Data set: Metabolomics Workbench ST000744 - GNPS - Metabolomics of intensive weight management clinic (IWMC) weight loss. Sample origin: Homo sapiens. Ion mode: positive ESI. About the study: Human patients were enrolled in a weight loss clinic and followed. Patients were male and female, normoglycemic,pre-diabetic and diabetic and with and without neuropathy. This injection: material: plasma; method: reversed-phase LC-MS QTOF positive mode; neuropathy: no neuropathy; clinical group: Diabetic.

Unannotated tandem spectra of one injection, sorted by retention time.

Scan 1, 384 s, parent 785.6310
86.098   39
125.000   93
184.073   1000
184.962   52
185.075   397
497.342   32
783.082   205

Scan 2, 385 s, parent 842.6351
184.073   108
784.582   1000
842.635   200

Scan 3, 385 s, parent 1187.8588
184.074   65
747.485   44
784.578   813
785.589   418
786.590   32
806.563   1000
807.573   514
808.577   61
1187.854   648

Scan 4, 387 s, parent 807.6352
146.981   70
184.073   1000
602.521   149
623.497   133
624.501   770
747.494   114
748.493   1000
784.585   154
804.997   63

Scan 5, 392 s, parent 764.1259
579.534   1000
705.482   191

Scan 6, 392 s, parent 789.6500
184.073   250
606.493   115
729.481   44
730.485   494
731.604   1000
733.545   33
784.580   53
789.651   282

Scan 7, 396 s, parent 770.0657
124.999   34
184.072   1000
185.075   188
760.582   30
761.582   46

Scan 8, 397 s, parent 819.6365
184.073   262
185.076   34
760.579   104
761.586   1000

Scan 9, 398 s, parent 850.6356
184.071   241
735.569   47
761.564   37
761.593   36
762.577   50
762.616   32
763.589   291
782.552   35
792.588   1000
850.625   726

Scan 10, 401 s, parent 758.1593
184.073   1000
185.076   82

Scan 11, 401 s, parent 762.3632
125.000   68
184.072   1000
185.075   531
186.077   290
760.158   108

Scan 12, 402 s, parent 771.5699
184.073   1000
185.076   151
599.495   57
723.490   87
760.580   623
761.583   45

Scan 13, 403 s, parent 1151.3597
184.072   48
760.579   705
761.546   36
761.571   59
761.596   59
782.560   1000
783.577   80
1151.356   435

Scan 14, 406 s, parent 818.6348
184.073   322
760.581   1000
810.597   78

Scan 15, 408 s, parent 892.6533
184.072   71
834.597   1000
892.662   181

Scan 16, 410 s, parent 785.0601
125.000   35
184.072   1000
185.076   107

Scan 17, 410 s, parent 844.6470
184.073   110
786.597   1000
844.647   254

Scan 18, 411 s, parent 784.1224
184.073   1000
185.075   60

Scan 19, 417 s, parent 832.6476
184.072   139
649.513   457
745.570   32
773.506   496
774.597   1000

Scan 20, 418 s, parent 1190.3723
184.070   63
259.169   58
760.572   21
771.605   19
774.587   16
782.554   40
783.591   29
786.602   394
787.609   150
788.613   34
796.626   34
808.582   460
809.580   127
810.587   15
812.619   16
835.601   45
895.589   31
1005.586   55
1061.620   17
1117.695   60
1190.359   1000

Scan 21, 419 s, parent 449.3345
59.063   468
406.378   55
407.371   124
449.333   1000

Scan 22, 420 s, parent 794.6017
184.073   151
653.548   537
794.592   1000

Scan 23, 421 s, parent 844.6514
184.073   110
786.597   1000
844.639   374

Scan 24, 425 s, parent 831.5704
184.073   1000
185.073   167
186.075   82
264.266   119
464.349   51
465.333   123
467.357   79
506.352   186
506.375   70
528.340   551
534.511   235
534.537   66
535.526   569
552.542   155
553.538   52
603.526   121
629.545   278
648.504   121
648.559   137
648.584   125
689.431   62
689.457   100
690.259   50
744.542   104
744.599   314
746.598   156
760.607   151
760.631   109
772.529   128
772.562   247
773.574   57
773.622   787
791.489   76
813.676   95
828.947   55
829.587   91

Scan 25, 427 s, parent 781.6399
598.551   517
722.544   1000

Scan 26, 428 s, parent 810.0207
184.073   1000
626.562   43
750.552   49
750.579   34

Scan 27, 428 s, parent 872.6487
184.073   116
813.618   38
814.620   312
872.652   1000

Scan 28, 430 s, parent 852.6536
184.073   121
574.508   203
794.606   1000

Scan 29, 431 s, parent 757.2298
184.072   1000
185.079   155
615.528   51
616.570   321

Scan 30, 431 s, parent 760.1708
184.073   1000
185.076   108
742.623   39

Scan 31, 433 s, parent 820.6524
184.073   324
761.533   32
762.598   1000

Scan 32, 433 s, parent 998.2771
221.077   22
266.997   35
281.053   39
297.079   15
341.016   80
355.070   173
371.103   192
429.090   130
445.115   84
503.110   46
519.141   24
579.541   176
593.154   11
720.558   295
725.164   19
807.610   16
810.595   92
810.640   12
963.203   22
963.242   89
980.657   13
981.564   13
981.631   29
998.283   1000

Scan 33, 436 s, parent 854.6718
184.073   106
219.172   41
796.617   1000
854.673   353

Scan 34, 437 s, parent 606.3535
159.080   38
193.042   31
205.040   34
213.163   42
214.167   33
215.143   98
216.147   72
223.052   217
224.055   120
241.062   65
242.065   35
243.175   41
244.177   47
271.206   188
272.209   236
279.114   524
280.118   460
297.125   84
298.128   80
305.033   30
335.177   357
336.180   1000
343.086   71
344.089   61
361.096   47
362.099   36
400.151   31
418.161   34
438.129   41
493.187   42
494.193   122
549.250   30
550.255   195
604.386   46

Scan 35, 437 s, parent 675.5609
59.064   117
184.074   97
615.199   60
616.173   211
616.214   26
617.178   37
617.207   37
640.601   8
675.567   1000

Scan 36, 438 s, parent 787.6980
125.000   35
184.073   1000
185.076   379
186.077   133
769.645   87
785.144   41

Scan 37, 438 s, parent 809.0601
146.982   40
184.073   448
185.076   33
580.525   36
603.526   64
624.571   161
625.571   684
626.553   30
626.580   104
721.533   40
721.580   40
748.563   288
749.562   1000
750.556   258
750.587   49
751.528   105
783.645   34
784.577   82
784.611   67
787.646   51

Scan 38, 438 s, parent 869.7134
184.072   144
811.664   1000
869.711   188

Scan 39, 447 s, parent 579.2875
301.141   1000
579.295   142

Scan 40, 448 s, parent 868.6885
184.072   169
590.482   31
809.545   49
810.597   1000
812.613   365
